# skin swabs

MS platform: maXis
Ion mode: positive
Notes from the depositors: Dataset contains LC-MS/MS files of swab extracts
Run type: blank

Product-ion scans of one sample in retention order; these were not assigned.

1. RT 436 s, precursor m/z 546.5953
    [153.090]=13
    [229.140]=14
    [232.087]=21
    [256.105]=14
    [298.344]=34
    [299.351]=20
    [320.004]=14
    [538.490]=19
    [544.417]=17
    [546.597]=100

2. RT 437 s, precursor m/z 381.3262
    [138.914]=18
    [195.017]=13
    [259.076]=9
    [279.821]=14
    [339.387]=11
    [342.189]=13
    [363.184]=3
    [379.219]=15
    [381.328]=100

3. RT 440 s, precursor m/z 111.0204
    [97.958]=88
    [111.021]=100

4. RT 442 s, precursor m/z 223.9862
    [109.102]=33
    [156.986]=32
    [182.965]=100
    [183.956]=37
    [190.038]=5
    [202.890]=33

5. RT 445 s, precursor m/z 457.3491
    [155.880]=11
    [202.176]=11
    [217.776]=3
    [310.772]=9
    [327.859]=8
    [438.311]=15
    [457.351]=100

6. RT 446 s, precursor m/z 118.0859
    [77.023]=7
    [118.087]=100

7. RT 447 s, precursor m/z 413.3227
    [109.103]=87
    [210.144]=26
    [258.007]=18
    [259.019]=19
    [304.952]=74
    [355.123]=34
    [367.294]=48
    [371.167]=100
    [391.319]=49

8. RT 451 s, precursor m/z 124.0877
    [123.087]=6
    [123.964]=4
    [124.035]=6
    [124.061]=4
    [124.087]=100
    [124.159]=3

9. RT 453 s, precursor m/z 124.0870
    [123.090]=16
    [124.023]=5
    [124.087]=100

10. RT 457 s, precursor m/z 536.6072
    [147.999]=14
    [228.111]=15
    [283.315]=13
    [284.333]=25
    [307.108]=17
    [326.888]=15
    [474.898]=9
    [501.437]=10
    [534.604]=30
    [536.612]=100

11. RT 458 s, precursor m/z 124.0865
    [123.092]=13
    [124.036]=7
    [124.086]=100

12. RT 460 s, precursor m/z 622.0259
    [198.849]=5
    [209.083]=6
    [249.963]=5
    [267.938]=6
    [287.960]=6
    [309.279]=8
    [356.289]=5
    [537.995]=6
    [540.003]=11
    [622.028]=100
